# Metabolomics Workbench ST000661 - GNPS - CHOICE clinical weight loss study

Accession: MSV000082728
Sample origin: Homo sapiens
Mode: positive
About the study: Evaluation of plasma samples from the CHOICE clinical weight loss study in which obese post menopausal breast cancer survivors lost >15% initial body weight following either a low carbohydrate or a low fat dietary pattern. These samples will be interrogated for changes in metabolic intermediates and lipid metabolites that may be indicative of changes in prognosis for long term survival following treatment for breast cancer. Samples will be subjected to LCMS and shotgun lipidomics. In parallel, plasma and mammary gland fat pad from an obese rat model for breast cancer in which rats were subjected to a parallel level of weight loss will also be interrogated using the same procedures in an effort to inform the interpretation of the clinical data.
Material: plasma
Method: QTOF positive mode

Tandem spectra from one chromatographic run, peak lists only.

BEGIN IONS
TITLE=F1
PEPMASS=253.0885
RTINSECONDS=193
59.064 363
88.939 41
114.954 31
116.968 793
118.984 17
134.979 48
152.990 20
177.024 12
195.036 999
253.090 91
END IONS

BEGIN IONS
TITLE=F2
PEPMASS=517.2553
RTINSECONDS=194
146.874 20
148.887 61
232.981 340
250.996 67
517.252 999
END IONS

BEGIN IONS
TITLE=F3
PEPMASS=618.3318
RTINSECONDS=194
337.229 13
441.980 15
517.241 33
517.256 5
559.163 17
618.329 999
END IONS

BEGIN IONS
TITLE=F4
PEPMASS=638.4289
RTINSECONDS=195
59.063 237
232.979 101
444.244 108
517.276 50
518.259 259
578.272 164
581.254 88
582.227 71
619.492 385
638.430 999
END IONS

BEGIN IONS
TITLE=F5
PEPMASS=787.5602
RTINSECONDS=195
184.072 106
309.214 222
401.253 114
443.271 544
615.393 70
653.499 127
705.477 217
727.501 57
727.535 211
787.571 999
END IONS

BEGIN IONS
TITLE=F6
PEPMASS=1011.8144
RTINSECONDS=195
309.205 10
383.252 28
635.487 37
653.501 9
667.515 706
727.539 44
1011.807 999
END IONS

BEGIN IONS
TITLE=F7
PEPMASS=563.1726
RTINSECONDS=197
117.010 102
117.025 15
195.043 15
369.034 34
369.057 14
371.059 57
507.102 8
533.164 190
563.175 999
END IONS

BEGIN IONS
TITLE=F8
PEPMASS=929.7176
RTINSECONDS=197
184.068 30
869.345 86
869.397 22
869.488 65
929.717 999
END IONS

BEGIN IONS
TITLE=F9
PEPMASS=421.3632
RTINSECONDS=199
149.020 87
195.037 178
198.960 55
256.999 102
300.896 52
314.004 60
338.203 96
338.966 55
403.357 132
421.366 999
END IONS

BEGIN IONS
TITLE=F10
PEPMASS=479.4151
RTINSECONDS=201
116.967 138
140.073 76
195.033 159
196.040 80
415.373 152
425.369 476
443.372 606
443.399 179
461.384 999
461.420 91
END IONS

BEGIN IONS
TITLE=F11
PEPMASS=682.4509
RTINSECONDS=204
59.065 64
353.184 34
525.216 85
581.286 176
622.181 23
637.343 999
637.389 105
682.444 348
END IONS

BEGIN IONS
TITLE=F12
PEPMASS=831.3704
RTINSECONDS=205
116.969 13
195.037 252
442.986 13
618.010 69
619.011 132
637.341 176
637.368 30
771.121 14
813.034 47
831.370 999
END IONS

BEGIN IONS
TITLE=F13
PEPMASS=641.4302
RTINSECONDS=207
195.034 101
196.045 55
219.174 999
361.233 187
371.053 114
389.071 26
565.071 78
581.154 47
581.285 111
595.681 64
END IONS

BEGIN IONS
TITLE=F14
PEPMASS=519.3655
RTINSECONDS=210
195.034 28
459.346 413
519.365 999
END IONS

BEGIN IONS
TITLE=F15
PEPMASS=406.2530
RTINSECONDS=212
116.965 35
195.034 103
196.036 34
196.110 106
212.140 31
322.898 19
389.181 16
391.222 32
391.240 85
406.252 999
END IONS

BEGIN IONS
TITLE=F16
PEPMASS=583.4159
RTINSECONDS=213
116.968 138
134.978 25
195.036 999
311.001 26
329.009 61
371.053 836
389.064 449
565.082 179
565.399 29
583.414 189
END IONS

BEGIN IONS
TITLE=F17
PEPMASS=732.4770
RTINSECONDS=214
184.072 255
628.169 22
672.295 19
672.391 34
732.479 999
END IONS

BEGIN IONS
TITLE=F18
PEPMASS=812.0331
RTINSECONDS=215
184.076 27
441.992 177
515.904 65
531.904 33
575.956 55
618.002 999
618.173 21
618.203 29
812.043 304
END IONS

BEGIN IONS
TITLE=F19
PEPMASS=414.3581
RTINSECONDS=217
232.983 395
293.008 901
294.006 999
333.318 768
351.330 637
361.303 477
372.981 500
379.317 504
397.330 742
414.354 939
END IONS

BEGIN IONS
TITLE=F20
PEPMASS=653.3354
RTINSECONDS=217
57.081 16
147.117 34
181.026 67
369.184 999
447.171 158
488.937 31
541.157 50
597.232 139
653.334 694
END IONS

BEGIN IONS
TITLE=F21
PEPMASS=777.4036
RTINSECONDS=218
163.112 113
219.173 43
486.142 94
542.209 65
583.250 48
592.187 119
648.246 256
704.315 999
760.370 951
777.398 492
END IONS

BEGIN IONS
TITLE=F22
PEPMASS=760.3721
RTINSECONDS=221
163.112 244
219.173 65
372.055 298
486.143 170
542.211 128
566.078 79
648.248 421
704.290 88
704.319 999
760.374 993
END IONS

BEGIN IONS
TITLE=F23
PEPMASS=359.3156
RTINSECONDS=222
85.105 143
95.087 105
256.963 173
257.964 161
267.270 391
285.274 104
298.960 187
299.011 187
341.302 999
359.313 674
END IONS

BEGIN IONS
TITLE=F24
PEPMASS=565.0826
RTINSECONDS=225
116.968 38
195.036 306
268.950 26
294.999 11
311.000 72
329.008 171
353.045 36
369.879 11
371.055 999
565.084 120
END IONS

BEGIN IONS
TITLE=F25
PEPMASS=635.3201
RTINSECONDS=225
219.173 14
355.880 110
361.103 154
371.048 31
440.974 183
467.147 70
579.259 140
635.325 999
END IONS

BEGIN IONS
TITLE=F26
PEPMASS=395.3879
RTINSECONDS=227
98.941 72
140.986 171
148.890 63
195.035 72
201.044 999
232.983 121
293.001 71
294.010 139
377.378 80
395.386 263
END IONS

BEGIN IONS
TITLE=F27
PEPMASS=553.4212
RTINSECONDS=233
59.061 53
59.074 84
433.022 86
535.220 127
535.463 95
553.417 999
END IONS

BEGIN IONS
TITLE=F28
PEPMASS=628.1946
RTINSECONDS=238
223.061 296
266.999 97
281.053 288
341.018 244
353.949 87
355.071 896
371.101 999
429.089 192
445.116 474
628.196 546
END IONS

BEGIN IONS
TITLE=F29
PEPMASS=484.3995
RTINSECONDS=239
175.019 274
231.079 340
355.205 330
411.261 866
411.304 51
467.324 162
484.396 999
END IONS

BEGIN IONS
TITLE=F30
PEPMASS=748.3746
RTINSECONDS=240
83.051 14
184.075 21
266.061 25
378.183 104
486.157 34
542.204 106
542.229 36
688.382 40
748.371 999
END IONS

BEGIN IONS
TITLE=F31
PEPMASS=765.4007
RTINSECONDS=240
294.090 69
322.117 30
378.183 92
486.137 95
542.207 319
542.247 39
729.388 45
748.373 999
748.400 401
765.400 135
END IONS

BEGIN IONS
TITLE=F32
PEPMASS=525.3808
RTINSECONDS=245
59.065 118
184.067 26
525.379 999
END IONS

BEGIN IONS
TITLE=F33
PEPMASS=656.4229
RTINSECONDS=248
116.969 46
195.036 980
462.391 999
656.415 545
END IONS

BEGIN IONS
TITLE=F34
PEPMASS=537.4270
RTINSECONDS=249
59.065 173
195.035 104
281.047 25
345.139 18
442.128 31
477.328 32
479.197 11
479.376 11
520.135 34
537.425 999
END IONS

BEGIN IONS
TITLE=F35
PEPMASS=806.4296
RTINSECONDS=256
59.064 26
184.074 17
542.201 60
612.192 294
721.449 52
748.387 35
806.426 999
END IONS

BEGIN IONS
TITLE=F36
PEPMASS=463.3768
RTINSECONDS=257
151.076 250
165.093 432
195.036 626
342.025 264
427.362 253
428.356 675
445.360 247
445.377 999
445.397 387
446.123 226
END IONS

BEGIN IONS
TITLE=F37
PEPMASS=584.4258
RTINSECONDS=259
116.968 108
160.094 112
195.037 543
196.038 465
371.055 519
372.060 769
389.069 102
390.073 277
566.089 176
584.418 999
END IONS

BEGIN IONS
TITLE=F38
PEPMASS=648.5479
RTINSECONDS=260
86.097 19
125.000 30
183.970 10
184.073 999
185.076 200
630.502 29
646.451 14
END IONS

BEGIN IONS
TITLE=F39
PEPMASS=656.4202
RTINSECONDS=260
116.970 63
195.037 999
196.054 41
309.050 51
364.265 111
444.388 682
462.394 685
583.247 235
639.315 406
656.419 561
END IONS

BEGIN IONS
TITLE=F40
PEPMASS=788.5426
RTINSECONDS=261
184.074 181
788.545 999
END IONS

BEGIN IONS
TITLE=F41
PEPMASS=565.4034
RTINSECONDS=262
116.968 44
195.036 264
268.951 32
295.000 11
310.996 55
329.008 154
353.043 32
371.054 999
565.400 54
END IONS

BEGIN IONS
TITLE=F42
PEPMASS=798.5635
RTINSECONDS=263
184.073 163
185.077 7
604.529 9
639.490 21
657.508 22
738.403 16
739.487 22
742.458 10
780.555 123
798.554 999
END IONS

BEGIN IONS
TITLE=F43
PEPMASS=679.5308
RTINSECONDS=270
466.456 29
472.453 30
485.377 27
496.472 203
507.170 28
619.191 33
619.294 141
619.402 33
620.464 280
679.536 999
END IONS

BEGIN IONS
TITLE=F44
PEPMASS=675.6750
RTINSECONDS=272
125.001 44
184.072 999
184.099 17
185.076 357
186.077 169
338.347 128
615.453 62
673.432 26
END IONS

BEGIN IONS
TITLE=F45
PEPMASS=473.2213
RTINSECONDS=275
117.010 21
147.021 132
147.117 45
165.031 50
210.991 33
229.001 48
305.034 52
361.096 107
417.158 999
473.220 400
END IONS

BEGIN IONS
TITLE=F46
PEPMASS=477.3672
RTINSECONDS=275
213.164 32
215.143 92
223.051 151
243.173 38
271.206 166
279.115 254
305.033 141
335.176 498
361.094 403
417.158 999
END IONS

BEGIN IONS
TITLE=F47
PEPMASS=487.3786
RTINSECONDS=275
223.049 52
324.905 189
427.012 999
445.376 74
469.345 227
END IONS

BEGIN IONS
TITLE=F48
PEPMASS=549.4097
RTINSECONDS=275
133.101 203
147.018 160
147.120 160
187.145 240
195.029 184
199.145 186
257.190 211
377.092 999
489.215 194
489.231 632
END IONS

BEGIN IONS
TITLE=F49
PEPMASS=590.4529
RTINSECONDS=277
201.041 57
202.047 133
395.079 133
396.078 107
590.457 999
END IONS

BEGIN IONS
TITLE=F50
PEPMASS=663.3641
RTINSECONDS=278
59.064 50
59.072 17
184.075 114
622.310 108
663.357 999
END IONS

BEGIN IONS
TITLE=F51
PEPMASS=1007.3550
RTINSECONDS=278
479.082 41
895.225 321
895.278 23
951.286 247
1007.358 999
END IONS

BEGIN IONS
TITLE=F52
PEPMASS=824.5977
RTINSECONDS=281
184.074 374
185.074 21
195.035 103
621.305 46
704.299 199
722.315 59
764.325 37
764.357 95
806.566 999
821.974 33
END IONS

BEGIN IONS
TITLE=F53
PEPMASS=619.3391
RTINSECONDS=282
351.163 173
431.133 48
509.185 999
559.175 164
565.256 183
END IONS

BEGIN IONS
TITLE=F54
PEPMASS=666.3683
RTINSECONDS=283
223.051 17
271.205 17
279.113 18
335.178 27
433.151 35
453.120 32
509.182 120
565.246 70
621.308 999
666.366 874
END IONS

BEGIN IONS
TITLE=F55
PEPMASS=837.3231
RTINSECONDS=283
217.017 247
621.301 10
621.363 13
641.244 16
641.289 13
643.289 999
777.225 12
834.670 14
837.318 979
END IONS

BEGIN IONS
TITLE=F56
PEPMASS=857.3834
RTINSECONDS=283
116.969 58
134.982 13
195.035 236
237.083 999
643.292 16
797.446 17
857.378 376
END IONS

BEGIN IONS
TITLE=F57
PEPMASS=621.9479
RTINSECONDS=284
223.052 316
271.205 134
279.114 221
335.178 229
397.059 104
433.152 159
453.122 414
509.184 999
565.246 661
566.252 107
END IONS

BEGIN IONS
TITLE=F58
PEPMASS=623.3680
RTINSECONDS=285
223.052 158
224.056 135
280.118 122
336.181 124
454.126 178
455.128 242
510.187 491
511.191 999
566.249 203
567.253 759
END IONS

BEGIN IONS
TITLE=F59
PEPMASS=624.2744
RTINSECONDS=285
224.056 184
280.117 193
281.119 183
455.126 209
456.130 197
510.189 291
511.191 772
512.197 999
567.255 431
568.256 820
END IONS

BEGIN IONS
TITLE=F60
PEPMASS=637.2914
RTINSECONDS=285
87.059 19
243.173 32
335.175 63
509.186 190
565.243 255
565.264 33
581.243 190
581.280 50
621.314 999
621.489 68
END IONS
